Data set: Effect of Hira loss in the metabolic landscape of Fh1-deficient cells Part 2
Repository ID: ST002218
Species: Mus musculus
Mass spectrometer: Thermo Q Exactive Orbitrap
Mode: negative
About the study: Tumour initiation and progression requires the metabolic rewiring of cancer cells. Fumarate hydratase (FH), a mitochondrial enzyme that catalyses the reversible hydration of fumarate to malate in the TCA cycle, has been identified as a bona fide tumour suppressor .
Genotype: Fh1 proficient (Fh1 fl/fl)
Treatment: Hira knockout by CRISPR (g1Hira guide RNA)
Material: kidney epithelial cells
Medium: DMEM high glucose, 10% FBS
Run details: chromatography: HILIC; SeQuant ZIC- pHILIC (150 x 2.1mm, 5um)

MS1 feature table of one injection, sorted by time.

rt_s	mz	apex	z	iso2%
743	248.973	1.4e5	-	-
743	72.993	1.3e5	-	-
743	221.150	1.3e5	-	-
743	136.950	1.2e5	-	-
743	183.139	1.0e5	-	-
744	275.022	8.4e5	-	-
744	203.067	5.1e5	-	-
744	274.025	2.4e5	-	-
744	804.791	1.8e5	-	-
744	152.927	1.1e5	-	-
746	261.038	1.8e5	-	-
747	133.058	1.0e5	-	-
748	98.967	2.8e5	-	-
748	227.202	2.0e5	-	-
748	359.015	1.4e5	-	-
748	103.015	1.1e5	-	-
748	274.141	8.7e4	-	-
749	608.838	4.7e5	-	-
749	132.996	1.4e5	-	-
749	624.803	9.3e4	-	-
749	108.022	7.5e4	-	-
749	445.053	6.9e4	-	-
751	706.814	2.9e5	-	-
751	323.029	1.5e5	-	-
751	793.800	7.8e4	-	-
751	475.990	7.4e4	-	-
751	588.858	6.9e4	-	-
752	534.805	2.4e5	-	-
752	172.025	1.2e5	-	-
752	806.756	8.5e4	-	-
752	111.045	8.0e4	-	-
752	652.757	7.0e4	-	-
753	510.860	7.3e5	-	-
753	93.001	2.6e5	-	-
753	436.828	9.9e4	-	-
753	755.799	8.5e4	-	-
755	504.012	2.7e5	-	-
755	434.864	1.2e5	-	-
755	227.072	1.0e5	-	-
756	80.965	2.9e5	-	-
756	74.025	2.1e5	-	-
756	364.945	1.7e5	-	-
756	144.067	1.2e5	-	-
756	112.999	9.8e4	-	-
756	97.041	8.2e4	-	-
757	266.968	7.5e5	-	-
757	357.000	7.2e5	1	-
757	152.986	5.3e5	-	-
757	601.989	2.1e5	-	-
757	454.977	2.0e5	-	-
757	166.975	1.0e5	-	-
757	101.057	7.2e4	-	-
758	84.009	8.0e5	-	-
758	98.025	7.4e5	-	-
758	387.010	3.8e5	-	-
758	532.843	2.0e5	-	-
758	630.819	2.0e5	-	-
758	482.102	1.4e5	-	-
758	728.795	1.3e5	-	-
758	632.782	1.3e5	-	-
758	266.959	1.1e5	-	-
758	198.992	8.7e4	-	-
758	526.825	8.6e4	-	-
758	421.006	7.5e4	-	-
760	535.037	4.7e5	1	-
760	75.009	3.6e5	-	-
760	338.989	2.7e5	-	-
760	129.039	1.4e5	-	-
760	432.857	1.1e5	-	-
760	484.987	9.0e4	-	-
760	826.772	8.2e4	-	-
760	439.097	6.9e4	-	-
761	289.033	6.4e5	-	-
761	241.012	3.6e5	-	-
762	115.040	5.0e5	-	-
763	782.985	3.8e5	1	-
763	858.980	1.1e5	-	-
763	169.123	1.1e5	-	-
763	336.888	8.5e4	-	-
765	282.020	8.1e5	2	-
765	663.026	7.7e5	1	10
765	115.004	7.0e5	-	-
765	761.003	3.8e5	1	-
765	685.008	3.6e5	1	-
765	289.116	2.4e5	-	-
765	880.961	1.0e5	-	-
765	137.001	9.3e4	-	-
765	141.265	7.9e4	-	-
765	387.093	7.4e4	-	-
766	480.982	6.4e5	1	-
766	98.967	2.4e5	-	-
766	587.031	1.5e5	-	-
767	575.910	8.4e4	-	-
768	84.009	8.0e5	1	-
768	477.933	1.5e5	-	-
770	281.979	7.1e5	-	-
770	379.956	2.7e5	-	-
770	98.967	2.7e5	-	-
770	401.938	1.5e5	-	-
770	499.915	1.4e5	-	-
